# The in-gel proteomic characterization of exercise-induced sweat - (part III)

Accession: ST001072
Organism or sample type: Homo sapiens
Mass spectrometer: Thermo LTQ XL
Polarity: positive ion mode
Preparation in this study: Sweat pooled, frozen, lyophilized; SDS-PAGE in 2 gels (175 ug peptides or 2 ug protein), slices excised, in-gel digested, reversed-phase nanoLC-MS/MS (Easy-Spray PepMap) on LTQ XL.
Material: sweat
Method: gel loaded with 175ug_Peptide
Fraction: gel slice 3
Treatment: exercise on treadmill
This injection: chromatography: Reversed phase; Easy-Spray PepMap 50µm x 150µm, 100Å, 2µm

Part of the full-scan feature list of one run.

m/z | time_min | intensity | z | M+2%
489.057 | 5.35 | 1.1e3 | - | -
374.831 | 5.58 | 9.0e2 | - | -
414.270 | 5.60 | 1.5e3 | - | -
452.881 | 5.72 | 1.3e3 | - | -
380.872 | 5.73 | 1.0e3 | - | -
420.864 | 5.76 | 1.1e3 | - | -
365.106 | 5.84 | 1.3e3 | - | -
354.881 | 5.86 | 9.9e2 | - | -
414.848 | 6.00 | 9.4e2 | - | -
379.830 | 6.02 | 7.6e2 | - | -
434.860 | 6.02 | 6.5e2 | - | -
420.864 | 6.07 | 9.2e2 | - | -
374.832 | 6.09 | 8.6e2 | - | -
368.845 | 6.18 | 1.3e3 | - | -
402.982 | 6.27 | 5.8e2 | - | -
682.898 | 6.36 | 8.2e2 | - | -
380.872 | 6.40 | 1.1e3 | - | -
475.004 | 6.51 | 1.4e3 | - | -
682.892 | 6.51 | 1.0e3 | - | -
430.089 | 6.51 | 9.6e2 | - | -
414.270 | 6.53 | 9.6e2 | - | -
442.846 | 6.57 | 9.8e2 | - | -
489.056 | 6.57 | 8.5e2 | - | -
402.983 | 6.62 | 7.0e2 | - | -
366.849 | 6.67 | 8.8e2 | - | -
452.881 | 6.70 | 1.3e3 | - | -
1521.843 | 6.70 | 9.0e2 | - | -
364.122 | 6.72 | 2.3e3 | - | -
431.087 | 6.72 | 7.7e2 | - | -
372.880 | 6.74 | 5.6e2 | - | -
534.971 | 6.74 | 5.4e2 | - | -
399.007 | 6.80 | 8.1e2 | - | -
417.035 | 6.86 | 6.1e2 | - | -
362.026 | 6.86 | 3.1e2 | - | -
475.379 | 6.94 | 6.8e2 | - | -
361.033 | 6.94 | 2.9e2 | - | -
384.151 | 6.99 | 1.5e3 | - | -
1521.790 | 7.09 | 4.9e2 | - | -
366.141 | 7.15 | 1.6e3 | - | -
422.128 | 7.15 | 1.3e3 | - | -
